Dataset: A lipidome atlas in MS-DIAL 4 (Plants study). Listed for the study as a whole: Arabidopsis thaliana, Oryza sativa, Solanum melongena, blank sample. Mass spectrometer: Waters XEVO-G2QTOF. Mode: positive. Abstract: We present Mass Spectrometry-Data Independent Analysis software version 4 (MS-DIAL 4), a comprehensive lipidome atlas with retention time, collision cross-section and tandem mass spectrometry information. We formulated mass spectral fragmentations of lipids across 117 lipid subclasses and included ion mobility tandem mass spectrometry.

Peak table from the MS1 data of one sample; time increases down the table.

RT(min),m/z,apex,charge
13.09,182.985,4.8e2,-
13.09,196.999,4.8e2,-
13.09,181.029,3.2e2,-
13.10,170.128,2.0e3,-
13.10,200.059,6.7e2,-
13.10,198.162,4.5e2,-
13.10,171.097,3.0e2,-
13.11,391.288,6.4e2,-
13.11,1060.343,2.8e2,-
13.11,171.148,9.1e2,-
13.11,780.567,3.2e2,-
13.12,765.524,3.9e2,-
13.13,125.987,3.7e2,-
13.13,139.043,3.4e2,-
13.13,172.151,2.7e2,-
13.13,113.069,3.9e2,-
13.14,205.070,3.0e2,-
13.14,714.506,2.9e2,-
13.14,391.283,5.8e2,-
13.14,851.471,3.4e2,-
13.15,144.985,3.8e2,-
13.15,215.027,3.4e2,-
13.15,111.094,2.8e2,-
13.16,190.957,1.3e3,-
13.16,167.013,3.1e2,-
13.16,171.151,7.4e2,-
13.16,186.045,5.2e2,-
13.16,241.204,3.3e2,-
13.17,200.062,5.2e2,-
13.17,391.290,4.9e2,-
13.17,765.527,3.1e2,-
13.18,182.987,4.9e2,-
13.18,199.001,3.6e2,-
13.18,181.027,3.1e2,-
13.19,764.529,8.0e2,-
13.19,186.042,3.2e2,-
13.19,1064.352,3.2e2,-
13.19,144.981,3.0e2,-
13.20,129.106,3.4e2,-
13.21,228.196,2.8e2,-
13.21,234.053,2.7e2,-
13.22,187.127,2.8e2,-
13.24,114.093,6.4e2,-
13.25,764.545,3.3e2,-
13.25,146.975,5.5e2,-
13.25,197.001,6.9e2,-
13.25,111.091,2.8e2,-
13.25,1063.839,2.7e2,-
13.27,1064.357,8.9e2,-
13.27,139.045,3.8e2,-
13.27,158.155,3.3e2,-
13.28,769.505,2.7e2,-
13.29,171.149,8.5e2,-
13.29,391.283,4.1e2,-
13.30,764.530,4.3e2,-
13.30,215.023,5.1e2,-
13.31,186.043,3.2e2,-
13.31,151.099,6.2e2,-
13.31,199.001,5.4e2,-
13.32,188.966,5.6e2,-
13.32,155.975,4.2e2,-
13.32,199.175,3.0e2,-
13.34,182.984,6.2e2,-
13.34,197.002,7.2e2,-
13.35,139.040,3.4e2,-
13.37,139.048,3.2e2,-
13.37,215.027,3.1e2,-
13.38,251.188,4.4e2,-
13.38,155.973,3.5e2,-
13.39,111.094,3.5e2,-
13.40,190.957,1.2e3,-
13.40,129.104,4.4e2,-
13.41,391.282,7.1e2,-
13.42,118.085,5.6e2,-
13.42,234.058,4.2e2,-
13.42,182.988,4.0e2,-
13.43,118.088,5.2e2,-
13.43,215.025,4.2e2,-
13.44,144.982,1.1e3,-
13.44,171.153,9.7e2,-
13.44,1063.579,2.7e2,-
13.45,234.052,3.6e2,-
13.45,138.078,2.8e2,-
13.45,129.101,5.0e2,-
13.47,215.020,4.2e2,-
13.47,114.093,3.9e2,-
13.47,193.142,3.1e2,-
13.48,258.116,3.2e2,-
13.49,188.958,1.4e3,-
13.49,182.984,5.9e2,-
13.49,228.195,5.3e2,-
13.49,155.970,4.4e2,-
13.49,125.071,3.2e2,-
13.49,182.192,3.2e2,-
13.49,198.095,2.8e2,-
13.50,391.278,4.4e2,-
13.51,139.049,3.4e2,-
13.51,186.044,3.4e2,-
13.51,215.024,4.7e2,-
13.52,111.093,3.1e2,-
13.52,146.978,3.3e2,-
13.53,279.089,2.8e2,-
13.53,171.151,6.8e2,-
13.55,139.043,2.9e2,-
13.56,391.279,5.2e2,-
13.56,149.929,1.0e3,-
13.56,129.104,6.1e2,-
13.56,146.982,4.6e2,-
13.56,187.127,3.8e2,-
13.57,155.974,3.2e2,-
13.57,171.125,2.7e2,-
13.58,149.932,1.2e3,-
13.58,171.148,8.7e2,-
13.58,129.100,4.9e2,-
13.58,215.025,5.1e2,-
13.58,199.000,2.7e2,-
13.59,239.155,3.0e2,-
13.59,199.005,3.7e2,-
13.60,144.982,7.9e2,-
13.61,155.978,2.8e2,-
13.61,182.983,5.7e2,-
13.62,149.020,4.1e2,-
13.62,183.100,3.8e2,-
13.64,111.091,3.9e2,-
13.64,318.142,3.6e2,-
13.64,193.144,2.7e2,-
13.64,139.052,2.8e2,-
13.66,118.088,5.6e2,-
13.67,279.163,3.3e2,-
13.68,391.281,6.0e2,-
13.69,182.978,4.1e2,-
13.69,182.985,7.0e2,-
13.70,196.997,4.4e2,-
13.70,155.977,3.8e2,-
13.70,258.118,3.5e2,-
13.70,234.060,2.8e2,-
13.71,146.973,3.0e2,-
13.72,171.142,6.3e2,-
13.72,138.078,4.5e2,-
13.72,234.054,3.0e2,-
13.73,146.987,2.9e2,-
13.73,183.148,2.7e2,-
13.73,197.002,8.7e2,-
13.74,157.100,4.0e2,-
13.74,155.974,2.8e2,-
13.75,114.091,3.1e2,-
13.75,171.150,6.3e2,-
13.76,129.104,6.0e2,-
13.76,190.958,1.6e3,-
13.77,155.970,2.7e2,-
13.77,139.046,3.5e2,-
13.77,111.091,3.3e2,-
13.78,135.103,3.3e2,-
13.78,182.992,3.3e2,-
13.80,139.043,3.0e2,-
13.80,188.962,1.0e3,-
13.80,118.086,5.6e2,-
13.80,391.283,7.4e2,-
13.81,215.027,4.0e2,-
13.81,188.958,1.3e3,-
13.82,171.148,1.1e3,-
13.82,155.979,2.8e2,-
13.85,144.980,6.1e2,-
13.85,146.983,7.2e2,-
13.86,234.057,3.0e2,-
13.86,111.092,2.8e2,-
13.86,182.986,6.2e2,-
13.87,114.095,5.0e2,-
13.87,151.095,3.0e2,-
13.87,251.188,3.4e2,-
13.88,149.934,1.0e3,-
13.90,258.111,3.7e2,-
13.90,391.280,5.9e2,-
13.91,139.050,4.0e2,-
13.92,155.977,5.1e2,-
13.92,228.197,3.2e2,-
13.92,188.958,1.2e3,-
13.92,198.095,2.7e2,-
13.93,129.102,4.6e2,-
13.93,139.044,4.3e2,-
13.94,139.040,8.2e2,-
13.94,117.093,2.9e2,-
13.97,146.984,3.6e2,-
13.97,234.055,2.7e2,-
13.98,171.151,1.1e3,-
13.98,391.287,4.6e2,-
13.99,155.974,5.1e2,-
13.99,129.104,3.3e2,-
14.01,228.202,3.6e2,-
14.01,182.988,6.6e2,-
14.02,205.065,2.9e2,-
14.04,391.280,6.9e2,-
14.04,129.103,4.8e2,-
14.06,224.128,3.8e2,-
14.06,139.049,3.3e2,-
14.06,149.026,3.0e2,-
14.07,170.130,1.5e3,-
14.07,139.042,4.2e2,-
14.09,199.177,3.3e2,-
14.09,228.195,2.7e2,-
14.10,258.115,5.4e2,-
14.10,234.053,5.0e2,-
14.10,129.109,2.9e2,-
14.10,111.089,2.8e2,-
14.11,139.125,4.8e2,-
14.11,391.285,3.7e2,-
14.12,149.932,1.2e3,-
14.13,190.958,1.1e3,-
14.13,188.957,1.1e3,-
14.13,239.147,2.7e2,-
14.14,149.932,1.5e3,-
14.16,114.092,2.8e2,-
14.17,129.103,5.1e2,-
14.17,111.092,3.4e2,-
14.17,195.122,3.2e2,-
14.19,139.049,4.1e2,-
14.19,185.115,2.7e2,-
14.20,163.134,3.3e2,-
14.20,234.052,4.8e2,-
14.21,190.956,1.1e3,-
14.21,215.023,4.4e2,-
14.21,258.117,2.9e2,-
14.21,171.137,2.8e2,-
14.21,149.022,2.7e2,-
14.22,146.981,3.3e2,-
14.22,144.987,4.2e2,-
14.23,197.002,1.1e3,-
14.26,172.955,3.4e2,-
14.27,183.107,3.2e2,-
14.27,170.134,6.7e2,-
14.27,258.123,4.3e2,-
14.28,184.984,6.0e2,-
14.28,139.043,5.0e2,-
14.28,155.975,4.7e2,-
14.28,141.962,3.4e2,-
14.28,163.134,2.9e2,-
14.28,111.094,2.8e2,-
14.29,144.987,3.8e2,-
14.29,171.150,1.0e3,-
14.29,149.027,2.7e2,-
14.30,188.959,1.6e3,-
14.30,228.196,3.3e2,-
14.30,241.203,2.9e2,-
14.31,197.003,9.8e2,-
14.33,182.987,8.8e2,-
14.33,114.091,3.7e2,-
14.33,216.035,3.7e2,-
14.33,149.022,3.1e2,-
14.33,391.284,5.5e2,-
14.34,251.182,2.8e2,-
14.34,171.134,4.0e2,-
14.34,185.117,2.7e2,-
14.36,153.127,3.9e2,-
14.36,129.066,2.8e2,-
14.37,234.055,4.2e2,-
14.37,149.025,2.8e2,-
14.38,118.090,4.7e2,-
14.38,151.098,3.6e2,-
14.38,188.960,1.1e3,-
14.38,139.046,3.0e2,-
14.39,182.983,7.1e2,-
14.40,171.150,9.9e2,-
14.40,391.280,4.5e2,-
14.40,258.116,3.6e2,-
14.41,144.985,6.4e2,-
14.42,391.290,4.5e2,-
14.42,146.986,3.3e2,-
14.43,190.958,1.4e3,-
14.44,171.146,5.2e2,-
14.44,215.026,3.6e2,-
14.45,258.118,4.4e2,-
14.46,279.158,2.7e2,-
14.47,202.012,3.3e2,-
14.47,199.172,2.8e2,-
14.48,156.115,5.3e2,-
